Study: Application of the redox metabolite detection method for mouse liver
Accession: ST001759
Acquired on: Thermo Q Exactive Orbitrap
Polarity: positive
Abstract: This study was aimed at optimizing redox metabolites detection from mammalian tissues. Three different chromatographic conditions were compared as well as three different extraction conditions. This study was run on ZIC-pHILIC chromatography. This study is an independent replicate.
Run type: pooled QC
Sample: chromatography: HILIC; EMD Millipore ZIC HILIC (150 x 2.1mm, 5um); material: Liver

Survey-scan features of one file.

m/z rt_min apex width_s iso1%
125.015 2.10 6.4e5 6 -
454.292 2.10 3.9e5 15 26
546.354 2.10 2.2e5 16 31
400.341 2.10 1.9e5 15 -
496.339 2.12 6.6e6 16 27
836.768 2.12 8.7e4 171 -
113.060 2.12 7.9e4 36 -
252.078 2.15 9.2e4 10 -
238.000 2.15 8.6e4 12 -
796.737 2.15 7.2e4 170 73
518.321 2.17 3.0e5 18 36
494.324 2.17 1.7e5 13 34
238.099 2.20 7.7e7 13 14
74.096 2.20 9.7e6 23 -
220.088 2.20 3.6e5 12 12
239.097 2.20 3.3e5 12 -
240.091 2.20 3.0e5 12 26
414.131 2.20 1.7e5 10 -
226.180 2.20 1.3e5 15 -
531.309 2.20 9.1e4 7 -
244.190 2.20 8.5e4 18 -
166.097 2.20 8.1e4 36 -
794.721 2.20 7.9e4 30 -
628.550 2.20 7.4e4 171 -
165.047 2.20 7.1e4 12 -
237.196 2.22 3.1e5 92 -
235.090 2.22 3.1e5 12 -
115.054 2.22 1.0e5 12 -
864.799 2.22 6.9e4 65 69
876.799 2.25 2.1e5 32 68
823.756 2.25 8.0e4 29 -
165.010 2.25 7.2e4 13 -
820.737 2.25 7.1e4 35 -
125.015 2.27 2.3e6 13 7
179.062 2.27 1.2e6 14 11
533.325 2.27 2.7e5 12 35
163.031 2.27 1.4e5 15 -
848.768 2.27 1.4e5 26 48
480.278 2.27 1.3e5 12 -
516.299 2.27 1.1e5 12 -
